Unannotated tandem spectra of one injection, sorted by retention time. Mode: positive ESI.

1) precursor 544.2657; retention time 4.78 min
544.264;1.000 / 464.290;0.096 / 208.067;0.086 / 236.097;0.078 /
184.077;0.074 / 490.303;0.067 / 104.108;0.066 / 215.159;0.062 /
201.165;0.061 / 149.139;0.060 / 339.270;0.059 / 161.131;0.058 /
365.268;0.055 / 316.151;0.053 / 394.211;0.053 / 177.131;0.052 /
254.200;0.052 / 105.070;0.049 / 126.028;0.049 / 321.245;0.049 /
157.104;0.048 / 340.274;0.048 / 487.256;0.048 / 366.284;0.047 /
542.248;0.047 / 250.161;0.046 / 202.169;0.045 / 147.119;0.045

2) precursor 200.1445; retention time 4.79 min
200.145;1.000 / 170.097;0.898 / 171.102;0.442 / 172.109;0.161 /
175.067;0.113 / 157.085;0.086 / 143.075;0.070 / 143.058;0.036 /
112.077;0.033 / 95.063;0.029 / 147.129;0.029 / 142.063;0.026 /
176.080;0.026 / 189.053;0.025 / 158.060;0.024

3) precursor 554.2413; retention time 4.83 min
475.341;1.000 / 476.344;0.264 / 457.327;0.158 / 502.294;0.117 /
400.330;0.103 / 377.279;0.078 / 184.072;0.061 / 458.329;0.056 /
267.215;0.052 / 536.241;0.045 / 475.232;0.044 / 477.340;0.041 /
157.104;0.040 / 538.249;0.039 / 148.006;0.038 / 377.239;0.038 /
536.206;0.035 / 197.136;0.031 / 133.107;0.027 / 319.241;0.026 /
207.132;0.026 / 169.103;0.025 / 399.314;0.025 / 145.101;0.023 /
183.111;0.023 / 321.248;0.023 / 461.320;0.023 / 418.319;0.023

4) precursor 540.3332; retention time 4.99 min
184.075;1.000 / 148.003;0.281 / 104.110;0.121 / 502.255;0.121 /
520.339;0.114 / 201.167;0.112 / 185.077;0.109 / 503.264;0.078 /
125.003;0.066 / 538.259;0.057 / 520.268;0.056 / 186.078;0.054 /
159.116;0.048 / 222.083;0.040 / 395.251;0.038 / 484.244;0.038 /
521.342;0.038 / 199.148;0.037 / 504.246;0.036 / 502.319;0.035 /
149.008;0.034 / 538.212;0.034 / 309.247;0.033 / 506.321;0.032 /
521.258;0.032 / 254.198;0.031 / 189.169;0.031 / 520.227;0.031

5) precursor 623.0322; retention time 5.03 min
540.006;1.000 / 623.034;0.846 / 477.990;0.443 / 558.019;0.341 /
455.988;0.225 / 393.973;0.213 / 475.991;0.186 / 413.977;0.184 /
415.972;0.133 / 351.961;0.123 / 331.955;0.108 / 541.001;0.103 /
289.941;0.074 / 125.992;0.066 / 457.977;0.065 / 329.962;0.063 /
269.939;0.056 / 477.920;0.056 / 287.943;0.052 / 291.942;0.051 /
559.022;0.050 / 353.959;0.050 / 478.984;0.050 / 557.938;0.045 /
373.962;0.044 / 309.950;0.044 / 456.983;0.042 / 395.966;0.040

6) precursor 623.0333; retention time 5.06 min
540.006;1.000 / 623.032;0.900 / 477.990;0.456 / 558.014;0.342 /
393.971;0.250 / 475.992;0.224 / 455.985;0.219 / 331.955;0.187 /
415.974;0.165 / 413.979;0.156 / 541.003;0.155 / 289.943;0.111 /
351.958;0.095 / 125.994;0.084 / 457.983;0.079 / 287.945;0.063 /
373.964;0.061 / 391.974;0.060 / 329.956;0.052 / 478.988;0.051 /
353.961;0.049 / 559.026;0.048 / 395.968;0.046 / 393.914;0.045 /
245.943;0.043 / 267.935;0.042 / 411.980;0.041 / 269.939;0.041

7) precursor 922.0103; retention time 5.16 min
922.009;1.000 / 544.246;0.184 / 184.079;0.142 / 509.287;0.138 /
545.285;0.083 / 603.537;0.075 / 525.270;0.074 / 600.275;0.068 /
546.284;0.067 / 357.227;0.065 / 490.280;0.065 / 538.266;0.064 /
265.252;0.063 / 253.101;0.062 / 166.051;0.061 / 405.235;0.061 /
546.189;0.061 / 280.251;0.055 / 443.694;0.055 / 407.210;0.054 /
441.249;0.054

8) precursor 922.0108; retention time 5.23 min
922.015;1.000 / 184.078;0.109 / 146.975;0.077 / 448.233;0.069 /
406.190;0.063 / 469.384;0.063 / 270.987;0.060 / 267.181;0.058 /
301.147;0.058 / 808.596;0.057 / 147.995;0.055 / 480.260;0.055 /
560.278;0.055 / 175.147;0.054 / 298.278;0.054 / 536.119;0.054 /
299.015;0.053 / 677.302;0.053 / 397.204;0.052

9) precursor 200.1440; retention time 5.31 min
200.145;1.000 / 170.097;0.705 / 171.101;0.326 / 143.074;0.098 /
157.088;0.083 / 172.104;0.076 / 172.119;0.072 / 119.077;0.059 /
175.064;0.050 / 176.064;0.040 / 104.049;0.032 / 109.057;0.032 /
184.100;0.032 / 172.082;0.031 / 158.084;0.026 / 170.045;0.025

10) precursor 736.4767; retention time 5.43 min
437.193;1.000 / 184.075;0.711 / 438.198;0.176 / 185.081;0.090 /
439.198;0.065 / 125.003;0.044

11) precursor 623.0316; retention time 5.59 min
540.007;1.000 / 623.030;0.858 / 477.989;0.462 / 558.015;0.363 /
393.967;0.259 / 475.993;0.243 / 455.989;0.228 / 415.974;0.171 /
413.975;0.152 / 351.958;0.112 / 541.004;0.105 / 287.946;0.093 /
331.944;0.080 / 291.942;0.076 / 395.966;0.067 / 289.945;0.065 /
457.980;0.058 / 373.963;0.055 / 478.977;0.053 / 559.016;0.053 /
353.957;0.053 / 269.933;0.048 / 267.947;0.046 / 329.962;0.045 /
292.925;0.040 / 204.974;0.039 / 333.954;0.038 / 414.957;0.038

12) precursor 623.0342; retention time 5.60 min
540.008;1.000 / 623.036;0.770 / 477.987;0.375 / 558.014;0.313 /
475.996;0.246 / 393.969;0.221 / 455.983;0.215 / 415.976;0.187 /
413.974;0.141 / 541.013;0.115 / 331.953;0.095 / 351.964;0.081 /
478.978;0.067 / 373.964;0.066 / 559.025;0.059 / 291.939;0.057 /
287.947;0.055 / 457.985;0.052 / 267.939;0.052 / 125.993;0.050 /
289.946;0.050 / 353.952;0.048 / 476.991;0.044 / 329.942;0.041 /
269.925;0.041 / 391.978;0.041 / 602.017;0.040 / 336.944;0.040

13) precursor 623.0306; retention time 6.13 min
540.006;1.000 / 623.030;0.870 / 477.988;0.353 / 558.017;0.346 /
475.994;0.266 / 393.971;0.223 / 415.971;0.196 / 455.989;0.188 /
413.972;0.171 / 351.961;0.127 / 331.951;0.127 / 184.073;0.115 /
540.996;0.114 / 457.978;0.094 / 353.957;0.089 / 287.948;0.076 /
291.941;0.061 / 329.959;0.058 / 478.975;0.056 / 204.971;0.056 /
416.961;0.053 / 311.953;0.051 / 559.022;0.050 / 333.943;0.047 /
125.993;0.046 / 373.954;0.046 / 494.002;0.044 / 395.966;0.043

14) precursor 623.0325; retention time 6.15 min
540.008;1.000 / 623.029;0.968 / 477.987;0.370 / 558.012;0.324 /
393.969;0.253 / 475.990;0.248 / 455.984;0.219 / 415.975;0.169 /
413.970;0.155 / 184.073;0.151 / 331.948;0.118 / 541.015;0.098 /
125.997;0.087 / 351.958;0.084 / 289.944;0.081 / 457.988;0.073 /
478.985;0.068 / 352.949;0.064 / 311.948;0.063 / 411.980;0.055 /
477.919;0.052 / 290.924;0.051 / 245.931;0.049 / 247.934;0.048 /
329.964;0.047 / 395.965;0.042 / 291.938;0.041 / 414.976;0.040

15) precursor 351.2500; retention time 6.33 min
264.266;1.000 / 252.273;0.196 / 135.120;0.140 / 184.076;0.102 /
128.075;0.055 / 314.282;0.045 / 340.811;0.045 / 150.089;0.043 /
279.273;0.043 / 121.094;0.042

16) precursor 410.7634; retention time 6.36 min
343.193;1.000 / 337.199;0.703 / 344.195;0.483 / 184.076;0.415 /
163.010;0.276 / 361.193;0.201 / 338.206;0.152 / 355.216;0.150 /
362.201;0.148 / 376.279;0.136 / 394.286;0.116 / 264.275;0.103 /
319.192;0.092 / 258.054;0.089 / 339.184;0.084 / 181.024;0.082 /
125.002;0.073 / 155.115;0.072 / 359.260;0.071 / 335.197;0.069 /
141.057;0.068 / 185.080;0.066 / 216.982;0.066 / 162.980;0.063 /
409.263;0.063 / 357.234;0.062 / 137.004;0.060 / 198.962;0.059

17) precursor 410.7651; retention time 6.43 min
343.192;1.000 / 337.205;0.632 / 344.197;0.379 / 184.074;0.370 /
361.203;0.367 / 125.001;0.286 / 163.018;0.215 / 362.201;0.157 /
338.196;0.140 / 319.202;0.120 / 339.220;0.111 / 265.278;0.088 /
347.188;0.085 / 140.075;0.081 / 339.198;0.079 / 384.222;0.079 /
109.103;0.074 / 355.185;0.074 / 341.233;0.070 / 337.308;0.069 /
337.253;0.066 / 363.212;0.066 / 264.253;0.065 / 181.064;0.064 /
313.194;0.058 / 321.204;0.058 / 181.031;0.057 / 128.989;0.056

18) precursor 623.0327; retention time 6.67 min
623.034;1.000 / 540.004;0.930 / 477.988;0.412 / 558.018;0.349 /
475.993;0.245 / 393.968;0.245 / 455.982;0.222 / 541.000;0.139 /
413.975;0.124 / 415.959;0.114 / 331.956;0.096 / 289.939;0.088 /
353.953;0.078 / 351.961;0.076 / 287.950;0.064 / 341.296;0.060 /
371.966;0.056 / 539.881;0.053 / 354.936;0.052 / 269.935;0.050 /
352.945;0.050 / 443.254;0.048 / 204.976;0.048 / 283.025;0.046 /
184.060;0.045 / 349.959;0.044 / 478.995;0.044 / 416.960;0.044

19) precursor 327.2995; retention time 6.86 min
240.265;1.000 / 327.298;0.572 / 241.271;0.256 / 266.253;0.106 /
309.284;0.087 / 240.206;0.083 / 309.263;0.070 / 140.108;0.061 /
95.089;0.058 / 135.115;0.049 / 267.253;0.047 / 154.117;0.045 /
283.273;0.042 / 140.144;0.032 / 264.250;0.031 / 98.064;0.030 /
107.082;0.030 / 107.096;0.030

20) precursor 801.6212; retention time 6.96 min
184.074;1.000 / 621.483;0.189 / 146.983;0.149 / 745.475;0.089 /
185.076;0.063 / 622.487;0.055 / 599.507;0.038 / 746.484;0.030 /
313.273;0.029

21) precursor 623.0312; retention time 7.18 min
623.036;1.000 / 540.009;0.965 / 477.991;0.410 / 558.019;0.307 /
393.971;0.281 / 475.997;0.233 / 413.973;0.198 / 455.981;0.164 /
415.978;0.153 / 541.012;0.133 / 289.941;0.103 / 331.953;0.102 /
351.958;0.102 / 477.928;0.097 / 457.988;0.089 / 247.936;0.084 /
125.991;0.076 / 476.997;0.070 / 333.950;0.067 / 540.977;0.066 /
395.975;0.065 / 291.939;0.063 / 290.933;0.058 / 557.927;0.052 /
330.942;0.050 / 373.973;0.048 / 411.973;0.048 / 478.988;0.045

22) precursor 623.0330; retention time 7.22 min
623.033;1.000 / 540.005;0.958 / 477.989;0.342 / 393.968;0.229 /
558.011;0.213 / 331.955;0.161 / 475.973;0.155 / 476.006;0.151 /
415.974;0.135 / 455.990;0.126 / 541.013;0.091 / 289.941;0.078 /
413.983;0.066 / 351.949;0.061 / 457.974;0.059 / 478.958;0.059 /
353.962;0.055 / 416.974;0.054 / 290.923;0.053 / 413.964;0.051 /
288.935;0.049 / 269.933;0.047 / 204.976;0.045 / 245.939;0.044 /
391.979;0.043 / 455.924;0.042 / 476.991;0.042 / 243.943;0.041

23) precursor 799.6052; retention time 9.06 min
184.074;1.000 / 146.983;0.170 / 788.611;0.094 / 782.568;0.078 /
185.078;0.062 / 751.522;0.060 / 783.569;0.052 / 627.533;0.050 /
752.526;0.034 / 723.492;0.032 / 796.584;0.030 / 789.620;0.029 /
797.587;0.027 / 628.537;0.025 / 599.499;0.024 / 786.597;0.022

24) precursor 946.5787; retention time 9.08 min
810.596;1.000 / 146.984;0.687 / 811.612;0.546 / 627.543;0.393 /
751.530;0.370 / 752.521;0.254 / 628.526;0.214 / 808.585;0.206 /
809.585;0.181 / 605.545;0.155 / 750.504;0.141 / 625.516;0.133 /
812.623;0.116 / 810.455;0.115 / 467.253;0.110 / 606.562;0.103 /
164.992;0.091 / 629.540;0.086 / 605.502;0.068 / 723.481;0.067 /
751.349;0.066 / 628.388;0.062 / 626.539;0.060 / 749.468;0.060 /
750.454;0.059 / 184.067;0.057 / 752.443;0.057 / 751.431;0.053

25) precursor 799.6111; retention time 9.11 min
184.074;1.000 / 146.984;0.140 / 788.618;0.083 / 782.568;0.079 /
751.529;0.076 / 783.575;0.059 / 627.531;0.057 / 789.618;0.045 /
185.078;0.041 / 796.584;0.035 / 723.496;0.034 / 599.501;0.027 /
752.536;0.027 / 797.584;0.023 / 628.532;0.021 / 724.491;0.021

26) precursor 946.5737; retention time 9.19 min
810.596;1.000 / 146.984;0.771 / 811.604;0.436 / 751.530;0.405 /
627.538;0.349 / 628.528;0.217 / 808.580;0.184 / 752.520;0.182 /
605.552;0.166 / 751.478;0.161 / 165.000;0.123 / 812.605;0.109 /
606.546;0.087 / 749.502;0.086 / 605.509;0.074 / 809.586;0.074 /
625.518;0.068 / 750.494;0.066 / 812.492;0.064 / 751.362;0.064 /
812.528;0.064 / 811.455;0.057 / 808.442;0.052 / 878.583;0.050 /
603.494;0.050 / 782.566;0.048 / 750.431;0.047 / 627.393;0.045

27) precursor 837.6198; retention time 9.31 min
184.074;1.000 / 146.983;0.481 / 650.521;0.210 / 651.528;0.187 /
833.586;0.138 / 774.508;0.116 / 834.586;0.100 / 185.077;0.090 /
653.541;0.086 / 837.612;0.077 / 777.545;0.075 / 775.518;0.074 /
652.595;0.066 / 776.535;0.063 / 649.516;0.060 / 628.531;0.058 /
776.577;0.054 / 835.606;0.049 / 631.559;0.048 / 653.602;0.048 /
654.533;0.046 / 164.995;0.045 / 629.536;0.042 / 778.541;0.041 /
652.530;0.040 / 342.308;0.040 / 650.424;0.037 / 773.497;0.032

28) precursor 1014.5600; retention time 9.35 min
810.599;1.000 / 811.603;0.598 / 751.534;0.358 / 146.984;0.254 /
812.591;0.197 / 627.530;0.182 / 808.586;0.167 / 752.524;0.154 /
809.588;0.154 / 751.482;0.143 / 628.534;0.103 / 753.543;0.089 /
808.547;0.078 / 782.574;0.076 / 878.535;0.069 / 813.599;0.060 /
810.410;0.058 / 878.575;0.058 / 751.436;0.056 / 504.325;0.053 /
184.074;0.052 / 627.392;0.051 / 625.506;0.048 / 752.380;0.047 /
812.357;0.047 / 749.509;0.044 / 879.570;0.044 / 467.258;0.043

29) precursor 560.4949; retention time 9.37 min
560.498;1.000 / 560.421;0.128 / 560.342;0.028 / 559.479;0.024

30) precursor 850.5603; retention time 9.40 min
782.571;1.000 / 146.984;0.901 / 723.495;0.586 / 783.576;0.574 /
599.501;0.539 / 577.519;0.395 / 600.504;0.335 / 184.074;0.300 /
724.491;0.208 / 784.585;0.178 / 723.418;0.166 / 578.515;0.143 /
578.545;0.114 / 601.508;0.091 / 784.515;0.078 / 725.510;0.071 /
783.424;0.070 / 164.993;0.062 / 790.522;0.060 / 467.257;0.059 /
526.335;0.054 / 782.399;0.052 / 848.628;0.050 / 265.254;0.049 /
599.364;0.048 / 289.255;0.046 / 353.305;0.043 / 579.525;0.043

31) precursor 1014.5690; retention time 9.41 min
810.601;1.000 / 811.600;0.393 / 751.521;0.345 / 146.986;0.294 /
808.587;0.199 / 627.520;0.155 / 810.526;0.154 / 812.600;0.142 /
184.073;0.134 / 628.529;0.097 / 752.539;0.093 / 810.429;0.091 /
809.600;0.081 / 832.575;0.080 / 749.516;0.073 / 627.472;0.069 /
749.392;0.067 / 809.539;0.061 / 813.617;0.060 / 814.629;0.055 /
782.583;0.051 / 878.608;0.049 / 467.112;0.048 / 264.255;0.042 /
811.441;0.042

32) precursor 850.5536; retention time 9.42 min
782.572;1.000 / 146.982;0.792 / 723.498;0.506 / 599.500;0.479 /
783.576;0.432 / 724.495;0.284 / 577.502;0.189 / 784.578;0.169 /
600.505;0.158 / 184.074;0.122 / 782.461;0.112 / 147.986;0.081 /
578.515;0.064 / 239.233;0.059 / 725.496;0.059 / 601.493;0.051 /
784.469;0.050 / 579.528;0.044 / 467.269;0.043 / 185.075;0.041 /
790.541;0.041 / 247.232;0.040 / 783.319;0.040 / 649.494;0.039 /
789.564;0.038 / 723.276;0.037 / 790.509;0.037 / 579.486;0.035

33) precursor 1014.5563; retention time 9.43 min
810.596;1.000 / 811.610;0.443 / 751.522;0.264 / 808.585;0.180 /
752.525;0.159 / 146.984;0.153 / 628.531;0.126 / 812.624;0.104 /
749.500;0.102 / 809.589;0.100 / 627.530;0.081 / 878.574;0.078 /
751.442;0.077 / 752.466;0.072 / 812.561;0.071 / 605.519;0.051 /
813.625;0.044 / 832.580;0.043 / 811.402;0.039 / 627.429;0.039 /
782.564;0.039 / 810.354;0.039 / 879.561;0.038 / 811.488;0.037 /
600.506;0.037 / 467.239;0.036

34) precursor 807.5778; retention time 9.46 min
751.524;1.000 / 184.074;0.793 / 146.983;0.652 / 627.532;0.572 /
752.527;0.299 / 749.511;0.233 / 605.550;0.221 / 625.516;0.182 /
628.533;0.150 / 750.516;0.102 / 626.517;0.060 / 606.551;0.054 /
603.534;0.044 / 164.993;0.040 / 467.249;0.034 / 185.078;0.029 /
604.536;0.028 / 753.532;0.025 / 526.328;0.024

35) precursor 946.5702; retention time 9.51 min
810.600;1.000 / 146.985;0.720 / 811.605;0.572 / 751.530;0.377 /
627.533;0.310 / 808.594;0.182 / 628.529;0.172 / 752.540;0.141 /
605.546;0.133 / 812.611;0.109 / 751.451;0.099 / 809.600;0.091 /
625.516;0.086 / 809.569;0.078 / 749.514;0.074 / 626.510;0.073 /
812.491;0.059 / 164.994;0.059 / 606.567;0.053 / 750.506;0.053 /
813.614;0.051 / 782.556;0.050 / 603.536;0.042 / 749.459;0.042 /
629.530;0.040 / 878.575;0.038 / 753.560;0.037 / 808.436;0.036

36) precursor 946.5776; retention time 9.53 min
810.600;1.000 / 146.984;0.844 / 811.602;0.476 / 751.528;0.447 /
627.532;0.351 / 628.531;0.171 / 752.539;0.132 / 605.547;0.128 /
808.578;0.128 / 812.618;0.100 / 606.554;0.093 / 809.604;0.085 /
749.511;0.081 / 625.508;0.076 / 605.487;0.065 / 627.411;0.064 /
751.366;0.048 / 811.450;0.045 / 604.541;0.045 / 628.451;0.044 /
603.524;0.040 / 526.324;0.039 / 629.552;0.036 / 753.529;0.034 /
782.569;0.034 / 605.441;0.034 / 810.391;0.033 / 626.498;0.030

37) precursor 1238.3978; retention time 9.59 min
810.593;1.000 / 811.598;0.486 / 782.579;0.248 / 146.984;0.213 /
808.586;0.189 / 751.504;0.183 / 832.575;0.177 / 812.596;0.136 /
783.571;0.126 / 752.530;0.125 / 833.602;0.122 / 627.537;0.101 /
809.573;0.082 / 723.478;0.079 / 810.468;0.072 / 809.530;0.069 /
628.534;0.053 / 753.531;0.049 / 773.449;0.049 / 812.530;0.047 /
878.578;0.044 / 859.618;0.042 / 773.522;0.041 / 649.534;0.041 /
810.407;0.040 / 198.093;0.038 / 836.618;0.038 / 858.598;0.035

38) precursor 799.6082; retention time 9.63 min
184.074;1.000 / 146.984;0.261 / 782.565;0.136 / 788.600;0.126 /
751.523;0.126 / 627.538;0.080 / 185.077;0.078 / 783.563;0.070 /
752.529;0.063 / 599.499;0.056 / 723.490;0.049 / 789.617;0.046 /
784.574;0.033 / 628.511;0.033 / 796.559;0.031 / 605.549;0.030 /
797.570;0.030 / 613.502;0.029 / 577.513;0.028 / 753.524;0.025 /
600.507;0.024 / 749.490;0.024 / 724.490;0.022 / 725.507;0.021

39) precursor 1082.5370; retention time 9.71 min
810.597;1.000 / 811.594;0.444 / 146.984;0.232 / 751.510;0.190 /
810.496;0.151 / 808.575;0.137 / 809.597;0.125 / 752.518;0.122 /
782.551;0.113 / 627.537;0.096 / 628.533;0.089 / 812.576;0.081 /
810.437;0.078 / 605.551;0.076 / 752.449;0.069 / 750.502;0.064 /
833.593;0.063 / 832.585;0.063 / 878.577;0.063 / 184.072;0.058 /
749.509;0.056 / 773.510;0.054 / 813.608;0.054 / 625.510;0.052 /
876.539;0.051 / 808.477;0.047

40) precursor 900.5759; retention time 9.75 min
649.521;1.000 / 832.584;0.885 / 146.982;0.858 / 773.514;0.520 /
650.517;0.439 / 833.585;0.434 / 774.486;0.258 / 782.573;0.234 /
627.532;0.223 / 834.607;0.164 / 184.070;0.155 / 649.423;0.137 /
832.448;0.128 / 810.584;0.118 / 628.550;0.106 / 753.509;0.103 /
651.544;0.090 / 836.633;0.089 / 652.600;0.086 / 649.645;0.086 /
506.348;0.074 / 811.620;0.074 / 628.482;0.069 / 577.529;0.069 /
650.423;0.069 / 835.655;0.068 / 774.423;0.065 / 835.607;0.065

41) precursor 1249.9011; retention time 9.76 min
810.593;1.000 / 811.616;0.522 / 832.590;0.493 / 782.583;0.182 /
833.593;0.176 / 878.584;0.146 / 812.611;0.144 / 783.578;0.139 /
808.576;0.137 / 808.626;0.137 / 834.598;0.128 / 879.610;0.110 /
879.550;0.099 / 810.408;0.086 / 832.509;0.075 / 784.574;0.074 /
809.601;0.073 / 751.549;0.067 / 836.609;0.066 / 782.500;0.063 /
751.504;0.059 / 777.508;0.053 / 851.575;0.051

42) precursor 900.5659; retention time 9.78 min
146.984;1.000 / 832.586;0.973 / 649.510;0.751 / 833.586;0.687 /
773.511;0.607 / 832.546;0.527 / 650.520;0.455 / 774.511;0.281 /
782.569;0.247 / 627.522;0.190 / 810.590;0.180 / 834.609;0.170 /
723.499;0.135 / 835.660;0.135 / 836.614;0.122 / 834.561;0.117 /
650.356;0.116 / 782.506;0.096 / 834.438;0.095 / 775.537;0.092 /
774.440;0.091 / 651.524;0.087 / 783.590;0.085 / 811.602;0.082 /
628.523;0.079 / 724.501;0.078 / 835.559;0.077 / 753.536;0.076

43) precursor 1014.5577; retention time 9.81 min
810.592;1.000 / 811.593;0.585 / 146.985;0.329 / 751.527;0.278 /
808.580;0.193 / 752.527;0.172 / 812.600;0.158 / 627.533;0.145 /
809.569;0.104 / 628.518;0.097 / 782.537;0.083 / 627.479;0.075 /
605.548;0.065 / 751.439;0.060 / 625.515;0.053 / 749.509;0.051 /
723.499;0.050 / 749.469;0.049 / 812.515;0.048 / 810.408;0.046 /
808.486;0.044 / 751.316;0.043 / 467.252;0.041 / 146.958;0.040 /
626.473;0.040 / 606.516;0.039 / 878.615;0.039 / 833.586;0.033

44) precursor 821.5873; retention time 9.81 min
810.596;1.000 / 184.075;0.651 / 146.981;0.497 / 811.607;0.404 /
773.506;0.356 / 751.523;0.321 / 649.505;0.312 / 627.537;0.221 /
749.513;0.186 / 774.515;0.170 / 763.531;0.166 / 819.578;0.141 /
650.526;0.139 / 752.534;0.136 / 808.588;0.128 / 147.990;0.119 /
196.076;0.118 / 809.572;0.113 / 811.531;0.111 / 639.543;0.107 /
773.436;0.105 / 617.549;0.101 / 812.597;0.101 / 146.938;0.098 /
628.546;0.096 / 146.957;0.092 / 761.511;0.090 / 638.485;0.086

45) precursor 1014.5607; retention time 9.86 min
810.595;1.000 / 811.595;0.497 / 751.520;0.242 / 808.581;0.187 /
627.532;0.179 / 812.601;0.167 / 146.978;0.165 / 809.581;0.116 /
810.467;0.105 / 628.532;0.098 / 752.539;0.072 / 749.500;0.055 /
878.593;0.055 / 811.478;0.049 / 752.465;0.048 / 879.556;0.048 /
606.563;0.047 / 164.996;0.045 / 625.512;0.045 / 605.539;0.045 /
810.375;0.044 / 808.468;0.039 / 876.569;0.039 / 782.557;0.038 /
878.532;0.036 / 813.576;0.033 / 835.659;0.032 / 814.512;0.030

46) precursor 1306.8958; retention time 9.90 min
810.603;1.000 / 811.594;0.660 / 878.591;0.388 / 782.568;0.356 /
808.583;0.153 / 879.600;0.135 / 833.581;0.122 / 809.584;0.120 /
810.487;0.120 / 783.558;0.117 / 832.561;0.103 / 878.442;0.100 /
812.601;0.083 / 850.550;0.069 / 751.530;0.066 / 625.521;0.062 /
900.587;0.060 / 812.502;0.059 / 859.604;0.057 / 879.498;0.056 /
813.455;0.052 / 812.647;0.052 / 752.558;0.051 / 851.555;0.051 /
812.462;0.050 / 876.577;0.050 / 813.615;0.047 / 783.436;0.046

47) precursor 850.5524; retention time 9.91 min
782.572;1.000 / 146.982;0.807 / 723.483;0.531 / 599.504;0.527 /
724.492;0.342 / 783.574;0.321 / 600.505;0.235 / 784.571;0.208 /
577.512;0.186 / 184.072;0.155 / 578.519;0.124 / 601.518;0.096 /
782.449;0.096 / 164.990;0.091 / 725.496;0.066 / 782.388;0.058 /
579.537;0.053 / 467.242;0.052 / 239.242;0.048 / 783.427;0.043 /
146.939;0.041 / 216.925;0.040 / 218.921;0.039 / 601.478;0.036 /
724.398;0.036 / 526.244;0.035 / 790.518;0.035 / 580.535;0.035

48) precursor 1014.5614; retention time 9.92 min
810.600;1.000 / 811.611;0.429 / 146.984;0.306 / 751.520;0.294 /
808.576;0.192 / 627.540;0.154 / 752.528;0.150 / 812.609;0.126 /
809.581;0.081 / 628.522;0.080 / 809.611;0.078 / 878.588;0.062 /
809.533;0.058 / 749.534;0.058 / 606.555;0.055 / 812.547;0.050 /
783.565;0.050 / 879.586;0.050 / 813.612;0.047 / 753.536;0.044 /
750.508;0.043 / 605.561;0.039 / 749.457;0.035 / 606.513;0.033 /
808.487;0.033 / 751.407;0.032 / 751.348;0.026 / 812.507;0.025

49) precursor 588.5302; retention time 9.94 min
588.531;1.000 / 264.273;0.020

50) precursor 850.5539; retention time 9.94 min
782.568;1.000 / 146.984;0.857 / 723.486;0.534 / 599.501;0.497 /
783.568;0.335 / 577.519;0.238 / 724.472;0.194 / 784.580;0.189 /
600.485;0.149 / 184.078;0.100 / 783.495;0.099 / 725.497;0.092 /
164.994;0.090 / 601.499;0.086 / 577.445;0.062 / 188.008;0.053 /
216.924;0.052 / 578.532;0.051 / 782.340;0.049 / 578.496;0.043 /
785.553;0.043 / 665.542;0.043 / 783.448;0.042 / 222.013;0.039 /
723.374;0.039 / 185.079;0.035 / 789.531;0.035 / 147.985;0.034

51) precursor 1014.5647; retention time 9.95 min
810.603;1.000 / 811.604;0.541 / 146.982;0.319 / 751.526;0.260 /
808.588;0.173 / 627.520;0.126 / 809.593;0.101 / 812.597;0.097 /
752.527;0.079 / 628.545;0.064 / 878.575;0.064 / 810.417;0.055 /
605.541;0.051 / 812.543;0.051 / 811.483;0.047 / 810.362;0.044 /
749.504;0.044 / 164.994;0.043 / 879.571;0.042 / 782.555;0.041 /
812.478;0.039 / 606.565;0.035 / 627.458;0.035 / 752.468;0.034 /
184.072;0.033 / 625.483;0.029 / 625.536;0.028 / 750.514;0.027

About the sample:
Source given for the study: animalia
Acquired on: maXis
Preparation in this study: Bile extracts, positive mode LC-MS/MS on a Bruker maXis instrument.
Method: positive mode LC-MS/MS, maXis
Material: bile
Data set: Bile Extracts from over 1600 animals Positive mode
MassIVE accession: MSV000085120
